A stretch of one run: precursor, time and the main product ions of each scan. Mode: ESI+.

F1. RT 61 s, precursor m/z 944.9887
[944.9866,100  618.8062,39  241.1069,36  645.3730,36  268.1194,30  706.1121,30  693.7060,28  488.8600,27  779.8681,25  670.7570,20  521.8076,20  777.7988,20  544.8799,19  705.0402,19  833.9742,19  579.0840,16  786.0590,15  377.7729,15]

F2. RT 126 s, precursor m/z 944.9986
[944.9990,100  176.0451,59  618.7865,56  630.2820,56  904.3693,53  759.2606,51  547.0259,46  756.7430,46  762.8136,46  633.8353,45  759.9071,43  722.6839,42  578.8593,40  688.8558,39  679.7660,38  770.8622,35  671.7563,32  763.7643,29  580.7500,27  775.8818,24]

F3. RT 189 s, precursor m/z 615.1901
[337.1044,100  338.1052,21  301.0773,15  323.0531,12  371.0726,7  233.1302,6  133.0831,6  411.0222,6  427.0133,6  475.1220,6  278.1327,6  330.8684,6  340.1129,6  309.6685,5  173.0852,5  535.0322,5  303.0663,5  433.3007,5  597.1499,5  333.1649,5  484.9870,5  320.0740,5  336.8032,5  357.0469,5  302.0584,5  262.8595,4  337.7999,4  555.9894,4]

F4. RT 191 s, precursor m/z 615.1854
[337.1044,100  301.0731,28  338.1091,21  279.0882,10  339.1048,8  371.0685,8  339.1468,7  302.0818,6  200.8255,6  511.0742,6  335.1524,6  574.0388,6  203.8681,5  305.1340,5  355.0587,5  227.1052,5  339.0321,5  133.8432,5  559.0165,5  303.0708,5  333.0994,5  538.8967,5  337.2300,4  374.0536,4  504.9538,4  514.1797,4  520.9316,4  340.0247,4]

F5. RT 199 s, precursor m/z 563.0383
[293.0134,100  294.0164,11  295.0090,10  311.0230,9]

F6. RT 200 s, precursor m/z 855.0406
[314.9936,100  293.0126,46  310.9827,17  294.0112,16  599.0204,15  315.9964,15  316.9846,14  295.0057,14  618.9976,12  293.1219,12  748.9324,11  585.0248,11  808.0189,11  638.9919,10  716.9771,10  296.0185,10  316.0492,9  204.1889,9  293.0606,9  330.9695,9  308.9819,9  277.2679,9  312.0198,9  315.7732,9  320.1023,9  600.9860,9  641.0625,9  619.9917,8]

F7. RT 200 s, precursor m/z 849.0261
[308.9894,100  293.0134,51  314.9943,29  618.9951,29  294.0140,27  597.0110,25  271.0275,22  807.9843,19  310.9810,19  578.9995,16  598.0121,16  498.9103,14  240.1387,13  295.0051,13  747.8394,13  580.9943,13  246.1115,12  309.9797,12  468.0851,12  311.1218,11  677.0425,11  170.0854,11  156.0161,11  316.9978,11  580.4913,11  637.0149,11  309.0355,11  345.0762,11]

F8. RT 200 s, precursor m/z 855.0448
[314.9937,100  293.0127,52  316.9873,25  294.0187,15  637.0045,15  315.9987,13  333.0066,12  221.0764,12  765.9636,11  128.0880,10  395.9569,10  585.0167,10  426.1099,9  159.9061,9  230.1108,9  295.0178,9  620.0581,9  621.9802,9  604.0700,8  314.8990,8  338.1104,8  720.9482,8  618.9880,8  752.8874,8  256.2367,8  520.0156,8  310.9950,7  446.9625,7]

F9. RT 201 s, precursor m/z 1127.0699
[314.9949,100  585.0193,19  293.0109,12  606.9993,11  316.9856,10  311.0218,10  316.0031,9  331.9648,9  946.8531,8  152.0564,7  332.9942,7  866.7307,7  243.8648,7  265.1397,7  563.0377,7  823.0115,7  882.8699,7  317.7983,7  240.1634,7  917.2379,7  390.1321,6  206.2050,6  334.9996,6  744.9286,6  586.0208,6  658.9171,6  774.0613,6  925.9399,6]

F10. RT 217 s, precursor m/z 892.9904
[307.0010,100  328.9826,91  624.9891,73  626.9843,46  625.9883,39  308.9985,38  628.9849,37  483.9823,27  647.9780,23  608.9934,22  606.9703,21  665.0394,21  630.9877,19  324.1269,19  285.0249,18  609.9719,18  310.9992,17  287.0161,17  648.9789,17  286.3278,17  124.0217,16  156.0085,16  529.0712,16  415.9739,16  666.9940,16  279.0982,16  501.0040,16  646.9730,16]

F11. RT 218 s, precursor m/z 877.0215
[307.0027,100  308.0045,22  309.0001,21  311.0028,8  308.0368,8  307.0677,8  609.0980,7  633.4350,7  287.0223,7  329.9901,7  287.0884,6  288.0188,6  285.0173,6  593.0107,6  710.1006,6  776.8345,6  630.9609,6  636.9671,6  257.9833,6  632.9148,5  327.0155,5  328.9942,5  780.9510,5  840.7851,5  325.0104,5  390.9491,5  696.9402,5  285.1617,5]

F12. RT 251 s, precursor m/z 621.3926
[133.0877,100  135.0004,96  188.1062,89  232.1269,88  221.1374,87  199.1279,86  89.0600,83  155.1015,80  442.0511,80  197.0212,78  339.7321,76  347.1663,75  615.7155,75  392.1258,74  407.8209,72  228.1042,71  578.8553,70  117.0926,68  330.9845,68  326.7666,67  421.2577,66  518.6935,66  612.8824,66  531.2827,64  615.3702,64  309.1303,63  488.1446,62  617.3789,62]

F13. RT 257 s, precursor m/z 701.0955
[355.0437,100  333.0616,43  334.0650,14  356.0469,11  357.0392,7  335.0607,6  186.1102,3]

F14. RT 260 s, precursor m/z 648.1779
[333.0630,100  335.0613,86  334.0652,64  337.1037,58  336.0611,20  338.1064,11  337.0579,8  332.9549,5  240.0098,5  50.9000,5  149.0590,5  367.0175,5  333.1440,4  335.0148,4  350.9361,4  355.0435,4  400.0185,4  548.1434,4  280.1657,4  335.2016,4  54.0694,4  275.0288,4  531.0355,4  344.1875,4  585.0514,4  108.0753,4  205.9885,4  253.1566,4]

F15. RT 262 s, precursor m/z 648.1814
[333.0627,100  337.1034,72  334.0689,54  335.0609,39  355.0431,13  336.0613,11  124.0817,10  119.0909,9  370.0017,9  339.1163,8  478.0912,8  242.9568,8  466.9342,8  130.1619,7  149.0590,7  482.9411,7  337.1577,6  419.0006,6  253.0460,6  338.1483,6  481.1212,6  338.1074,6  383.0117,6  435.0536,6  132.9847,6  338.1768,6  356.0378,6  336.1000,6]

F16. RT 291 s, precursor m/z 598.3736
[177.1112,100  133.0849,65  124.0804,57  102.0670,52  146.0934,44  178.1134,34  199.1280,30  168.1052,29  144.0758,25  188.1007,23  265.1638,22  349.1751,20  251.1110,19  310.1946,19  267.7651,18  89.0575,18  558.2983,18  437.2326,17  125.0867,17  143.0674,16  254.1391,16  111.0758,16  175.0958,16  485.3200,16  120.0755,16  166.1114,15  309.1843,15  104.8530,15]

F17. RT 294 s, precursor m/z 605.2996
[278.1904,100  279.1944,16  111.0778,9  124.0858,8  233.1306,8  207.7867,8  135.1042,8  425.7573,8  146.0954,8  155.0988,8  243.1424,7  177.1174,7  188.1006,7  204.1465,7  418.0321,7  430.8174,7  178.1138,7  399.9027,6  547.0964,6  219.1095,6  245.1365,6  273.1000,6  102.0668,6  576.8860,6  133.0900,6  505.0525,6  175.0917,6  508.9915,6]

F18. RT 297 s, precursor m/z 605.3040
[278.1908,100  279.1908,41  188.1033,19  233.1275,13  124.0793,13  250.0598,13  117.0676,12  146.0933,11  105.0749,10  217.9780,10  321.2381,10  475.9586,10  177.1086,10  514.8113,10  136.0764,10  551.2980,9  426.9763,9  301.1746,9  289.1739,9  444.8848,9  434.9948,9  338.0813,8  384.2492,8  288.0088,8  430.9123,8  340.1019,8  221.1386,8  493.0049,8]

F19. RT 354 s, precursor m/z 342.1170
[268.0965,100  328.1020,46  342.1177,36  286.1047,30  314.0854,30  333.1117,27  334.0943,27  294.0988,22  269.0998,21  319.0954,13  305.0824,13  276.0903,12  315.1026,10  298.0760,9  242.1144,9  316.0856,8  329.1015,8  258.0783,8  212.1050,7  256.0907,6  295.1005,6  319.1913,5  340.1225,5  329.0308,5  335.0967,5  105.0363,4  336.8765,4  240.0692,4]

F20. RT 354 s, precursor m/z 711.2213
[416.1000,100  398.0916,39  417.1046,26  336.1201,24  337.1243,11  399.0942,7  711.2283,4  418.1077,4  339.1351,4  399.3167,3  316.0882,3]

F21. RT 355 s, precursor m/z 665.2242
[352.0940,100  353.0972,32  336.1206,12  354.0916,11  645.0913,6  351.0216,6  355.0956,6  338.1364,6  242.2012,5  280.9148,5  208.9261,5  465.0587,5  408.0216,5  215.0065,5  141.0748,5  319.8717,5  412.6605,5  557.6458,5  337.1443,5  350.0539,5  215.1348,5  492.1142,5  189.0097,4  314.1309,4  339.1131,4  663.3649,4  268.0940,4  541.0362,4]

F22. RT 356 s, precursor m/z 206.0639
[184.1147,100  153.0461,54  121.0219,49  148.0877,48  146.0598,45  185.1168,41  164.0350,39  204.1069,39  176.0823,37  184.0712,37  161.1076,36  120.0037,34]

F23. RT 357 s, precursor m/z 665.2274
[352.0955,100  353.1019,46  336.1219,44  337.1214,18  188.7775,13  308.0896,11  178.0211,11  354.1322,11  615.1630,11  169.0295,11  408.0576,10  160.0772,10  227.1774,9  332.9293,9  428.9094,9  185.1245,9  248.1462,9  408.1058,9  372.2570,9  630.6521,9  430.0464,8  322.8221,8  353.8615,8  304.9746,8  364.0338,8  476.7442,8  183.8689,8  192.0306,8]

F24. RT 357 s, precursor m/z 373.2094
[268.0973,100  269.0956,18  286.1072,12  230.1472,9  334.0801,8  322.0939,8  140.0213,7  140.9968,7  213.0812,7  287.1157,7  358.2050,7  217.7992,7  212.1334,6  287.1729,6  259.0896,5  270.9951,5  207.0911,5  213.1073,5  302.1070,5  326.1380,5  229.9844,4  311.3080,4  316.0893,4  268.7484,3  217.9958,3]

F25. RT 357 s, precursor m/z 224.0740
[184.1116,100  212.1080,81  113.9667,76  119.0799,75  190.0496,71  158.0115,65  116.0002,61  109.0944,59  176.1060,59  119.0474,57  200.1642,54  92.0547,53  98.9678,47  166.0832,47  198.8418,29]

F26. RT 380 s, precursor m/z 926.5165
[922.0070,100  923.0098,43  924.0203,25  921.6937,12  169.0580,11  789.2627,11  849.9966,11  239.0775,11  339.2962,11  249.0615,11  337.0991,11  456.0573,11  691.9333,11  751.8197,11  776.5421,10  771.1063,9  328.3208,9  796.9828,9  818.9969,9  515.7504,8  516.9520,8  725.5415,8  886.1465,8  386.0911,8  923.1125,8  337.2853,8  716.8186,8  834.4349,8]

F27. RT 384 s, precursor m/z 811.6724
[184.0741,100  207.9974,15  168.0620,13  146.9872,12  610.4342,12  211.1300,12  264.2604,12  603.5239,12  661.8452,11  511.7719,11  751.5092,11  92.0967,11  668.6439,11  708.9792,11  373.1130,11  724.4925,11  175.0340,11  344.3276,11  475.0489,11  749.4942,11  756.8755,11  722.5729,10  258.9202,10  358.1450,10  376.9511,10  457.3148,10  605.5408,10  336.1436,10]

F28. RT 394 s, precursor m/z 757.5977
[184.0730,100  198.1864,17  203.0432,16  364.9181,14  462.0284,13  441.9466,13  125.0005,13  205.1021,13  192.0748,12  639.0668,12  454.0684,12  99.0647,11  130.0484,11  368.1187,11  566.3545,11  299.0226,11  536.6801,11  248.0867,10  453.0608,10  538.9113,10  315.1782,10  236.9949,10  448.2921,10  324.7932,10  660.2453,10  427.0096,10  428.6954,10  247.8676,9]

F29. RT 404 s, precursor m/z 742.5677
[184.0733,100  458.9826,13  203.1736,13  138.0757,12  140.0707,12  297.2858,12  301.9930,11  537.5084,11  306.9602,11  307.8943,11  121.0993,11  139.0609,11  135.1159,11  297.0048,11  80.0944,10  128.9513,10  683.4955,10  312.7794,10  249.9941,9  350.9285,9  603.5334,9  277.1658,9  597.9790,9  459.8391,9  48.9728,9  185.0738,9  502.8484,9  599.5063,9]

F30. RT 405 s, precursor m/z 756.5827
[184.0727,100  339.2856,21  386.0988,12  287.2336,12  178.1882,11  493.2878,10  340.2892,10  462.2719,10  176.0664,10  192.0444,10  369.0346,10  135.0142,10  418.3155,10  150.9384,9  185.0758,9  406.0563,9  247.0076,9  338.2716,9  526.8519,9  616.9540,9  154.0066,9  517.7431,9  366.0087,8  491.9510,8  636.2958,8  125.0000,8  298.7991,7  303.1617,7]

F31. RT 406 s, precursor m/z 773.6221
[184.0729,100  771.6106,15  185.0705,13  773.6252,12  412.2526,11  184.1013,11  211.0288,10  421.9188,10  597.5025,10  161.1277,9  182.0781,9  372.8325,9  724.1069,9  489.3838,9  718.2241,9  143.9843,8  369.8140,8  387.2926,8  215.1406,8  300.2234,8  366.9030,8  412.9633,8  652.5293,8  530.7969,8  732.7717,8  390.2895,8  570.7720,8  125.0036,7]

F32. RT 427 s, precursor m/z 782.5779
[184.0717,100  337.2744,12  601.5084,10  146.9828,10  599.5111,8  782.5752,8  260.9488,7  723.4974,7  135.0003,7  81.0741,6  390.3053,6  203.1735,6  361.2703,6  105.0730,6  577.5312,6  125.0022,6  667.5001,6  185.0968,6  374.9351,6  429.0042,6  446.3336,5  456.8344,5  329.1930,5  641.6172,5  721.3441,5  274.0967,5  325.9729,5  174.1278,5]

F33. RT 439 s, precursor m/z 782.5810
[184.0724,100  337.2792,16  185.0811,11  339.2923,10  138.0546,8  736.5216,8  199.1614,7  146.9885,7  416.2986,7  183.2064,7  410.9257,7  135.0072,6  204.0784,6  362.2722,6  560.7856,6  332.9981,6  137.0521,6  186.0804,6  326.9425,6  571.3040,6  164.9987,6  254.8260,6  465.0541,6  389.3050,6  391.3151,6  777.8550,6  338.2642,6  390.3130,6]

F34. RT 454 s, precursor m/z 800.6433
[184.0728,100  185.0722,17  578.9889,10  198.0464,10  254.8196,9  204.0840,9  272.9785,8  295.9469,8  798.6318,8  798.7061,7  186.0735,7  655.8951,7  169.1432,7  214.8286,7  250.9188,7  489.3001,6  490.8491,6  797.5548,6  798.5825,6  508.0771,6  538.5511,6  605.5273,6  100.0743,6  164.9911,6  428.7035,6  70.0167,6  164.0451,6  385.1656,6]

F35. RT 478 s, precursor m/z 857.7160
[184.0732,100  283.0147,23  186.0780,21  578.5309,18  683.5150,16  301.1407,14  80.9776,14  579.2530,14  185.0822,12  168.0645,12  742.5673,12  762.6515,12  855.4861,12  104.1045,12  291.9904,12  577.4985,11  853.6698,11  280.2591,11  304.9751,11  316.0085,10  691.7040,10  787.5444,10  134.0184,10  600.5132,10  854.6790,10  287.9891,9  326.9395,9  665.5178,9]

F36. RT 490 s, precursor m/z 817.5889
[184.0730,100  146.9817,27  185.0762,20  759.5178,17  292.0976,15  138.0520,14  760.5199,14  207.9977,14  814.6264,14  139.0539,13  186.1050,13  184.0421,12  163.1960,11  86.0951,11  269.2442,11  328.8255,11  428.2856,11  265.2762,11  492.9881,11  96.0880,11  762.5578,11  286.9879,11  366.1346,10  631.5687,10  629.5414,10  774.5666,10  135.0004,10  761.5542,10]

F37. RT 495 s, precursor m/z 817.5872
[184.0735,100  185.0766,34  761.5876,15  817.5809,14  759.5209,13  629.5372,12  98.0621,12  168.0694,11  634.5269,11  83.0857,11  243.0836,10  761.5309,10  293.9839,10  221.0737,10  274.0933,10  332.9764,9  146.9809,9  464.2101,9  556.4961,9  700.9563,9  757.5100,9  366.7888,9  427.2642,9  613.5616,9  126.0534,9  138.0574,9  177.1178,9  413.2582,9]

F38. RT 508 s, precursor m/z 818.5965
[184.0726,100  757.5157,24  816.5857,21  760.5287,17  185.0750,17  758.5139,12  146.9838,12  759.5223,11  614.5410,10  167.0451,10  340.2996,9  761.5547,9  378.1748,8  167.0271,8  270.9817,8  633.5189,8  197.0459,8  207.9929,8  615.5622,8  780.5787,8  104.1112,8  183.0474,7  385.1847,7  425.0517,7  630.6112,7  814.6638,7  632.5835,7  191.1114,7]

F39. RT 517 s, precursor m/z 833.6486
[184.0739,100  774.5753,34  833.6501,31  775.5551,28  831.5767,28  772.4859,24  651.5916,24  649.5118,22  185.0759,20  208.0043,18  650.6295,17  176.0691,17  98.9856,15  164.9887,15  184.0497,15  283.9281,15  164.9299,15  771.4873,14  648.4939,14  97.0608,14  124.0506,14  146.9811,14  151.1437,14  449.1428,14  492.3525,13  577.5270,13  478.3257,13  773.4886,13]

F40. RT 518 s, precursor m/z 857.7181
[184.0738,100  577.5233,15  185.0738,15  793.5886,14  283.0237,13  373.2165,12  287.2808,12  799.6301,11  792.6169,11  200.9581,11  295.1610,10  759.5245,10  733.5415,10  186.0848,10  251.1583,10  237.2031,10  423.1447,10  742.5821,10  854.6909,10  359.0370,10  675.6165,10  854.6010,10  731.5132,9  745.4667,9  164.9886,9  655.4576,9  788.5590,9  459.0379,9]

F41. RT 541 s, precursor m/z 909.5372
[629.5437,100  283.0153,48  184.0752,27  627.5357,18  305.9996,15  628.5397,15  649.5247,15  782.5604,14  833.6757,14  768.5845,13  797.6168,13  742.5787,12  99.1063,12  527.1895,12  709.5286,12  808.5937,12  795.6475,11  705.5427,11  587.4961,11  630.5458,11  632.5706,11  792.5665,11  327.2662,10  208.0420,10  846.6701,10  852.6848,10  736.5300,10  764.6610,10]

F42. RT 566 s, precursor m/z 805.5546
[184.0735,100  146.9815,13  621.4857,8  749.5067,7  625.5128,7  185.0754,7  805.5538,5  745.4767,5  746.4855,5]

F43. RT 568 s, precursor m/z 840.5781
[184.0725,100  146.9815,33  836.6052,16  781.5219,16  784.5382,15  382.1714,14  654.5546,14  185.0731,14  566.2786,13  786.5951,13  782.5645,13  655.5607,12  786.5303,12  85.1018,11  756.5963,11  577.5215,11  110.1079,11  86.1005,11  164.9988,10  657.5553,10  783.5314,10  534.8669,10  539.9869,10  246.9076,10  109.1048,10  148.0074,10  768.5765,10  633.6359,9]

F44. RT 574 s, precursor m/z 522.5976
[522.5980,100  99.0075,5  270.3159,4  357.1756,4  318.7072,4  73.9735,4  133.0881,4  203.1173,4  359.1620,4  85.1002,4  312.2950,4  184.0715,4  516.4242,3  417.2532,3  520.4888,3  234.9830,3  342.1883,3  405.9330,3  447.3296,3  264.2641,3  268.2962,3  271.3165,3  282.3130,3  84.0873,3  184.0284,3  262.8151,2  520.3392,2  473.0976,2]

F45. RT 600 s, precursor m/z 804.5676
[184.0726,100  804.5706,26  146.9821,17  746.4867,15  625.5217,13  624.5610,13  749.5208,12  603.5262,12  746.6005,12  460.0986,11  124.9991,10  421.0410,10  145.9950,9  322.3470,9  86.0710,9  794.6210,9  283.2633,9  121.1005,8  164.0148,8  472.3571,8  666.5885,8  735.5425,8  802.6005,8  498.1737,8  223.1325,8  227.1802,8  186.0800,8  745.5118,8]

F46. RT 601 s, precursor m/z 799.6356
[184.0727,100  185.0794,13  146.9788,13  757.5092,8  681.4984,7  143.1434,5  661.5580,5  184.8053,5  796.6220,5  738.6105,4  621.4772,4  796.5498,4  125.0032,4  161.0923,4  589.5693,4  86.1005,4  398.0562,4  630.2423,4  742.5691,4  99.0765,4  353.7939,4  612.5817,4  795.5931,4  186.0763,3  500.1635,3  759.5152,3  120.9680,3  740.3241,3]

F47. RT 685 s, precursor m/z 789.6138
[184.0727,100  605.5490,14  789.6178,13  786.5885,11  185.0730,10  182.9107,10  421.2947,9  252.8816,9  410.8456,8  231.1588,8  123.1225,8  203.1822,8  572.5312,8  186.0744,7  218.9187,7  610.9651,7  87.0421,7  266.8489,7  333.3142,7  625.1882,7  55.0311,7  470.9463,7  146.9791,7  198.9821,7  303.1378,7  339.2939,7  389.3597,7  463.1318,7]

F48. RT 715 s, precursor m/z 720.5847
[184.0741,100  216.9228,25  279.8235,14  97.1139,14  418.2365,14  168.0389,13  185.0789,13  300.9581,13  403.0544,12  565.1357,12  310.9440,11  326.9002,11  440.8448,11  551.3882,11  124.0907,11  206.8885,11  527.8344,11  196.8653,11  351.9353,11  364.9985,11  424.9836,11  184.1363,11  158.9624,10  425.0245,10  429.8990,10  523.9550,10  288.9347,10  156.8894,10]

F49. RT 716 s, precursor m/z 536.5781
[536.5786,100  282.2764,21  284.2932,13  85.0637,9  270.3245,9  350.3751,9  221.1396,8  533.3026,8  322.9949,8  399.7336,8  134.0164,8  196.8651,8  285.3310,8  134.9986,7  233.0342,7  299.3050,7  207.0948,7  283.2797,7  114.0882,7  354.8546,7  137.9782,7  172.0310,7  256.2617,7  184.0395,7  216.9285,7  383.1490,7  104.0084,6  148.0104,6]

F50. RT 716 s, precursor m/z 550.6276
[550.6330,100  158.9619,29  218.9187,25  300.3624,16  254.8175,15  214.0087,15  135.0009,15  176.0657,15  255.0048,15  208.8895,14  216.9232,14  492.5757,14  507.8642,14  151.1931,13  252.9709,13  282.3102,13  233.0281,13  316.9358,13  400.3459,13  233.9150,12  548.3500,12  383.2074,11  299.1131,11  172.0467,10  175.0294,10  173.9895,10  190.0258,10  296.0953,10]

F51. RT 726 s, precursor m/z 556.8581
[226.9489,100  216.9188,91  176.0751,44  262.9571,41  175.0335,40  359.9613,40  237.9145,39  315.9594,38  140.9075,36  162.0505,36  270.9533,36  314.1634,36  554.8715,36  218.9189,35  133.0881,34  352.8886,34  282.3232,33  355.9783,33  289.2120,32  431.1883,32  147.0131,31  252.8788,31  327.2023,31  135.0017,31  479.1270,31  505.6529,31  233.0293,30  307.1142,29]

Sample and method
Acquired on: maXis
Method: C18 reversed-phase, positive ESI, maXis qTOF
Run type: pooled QC
Title: Cross Sectional CF Sputum Samples
Keywords: cystic fibrosis, sputum
Accession: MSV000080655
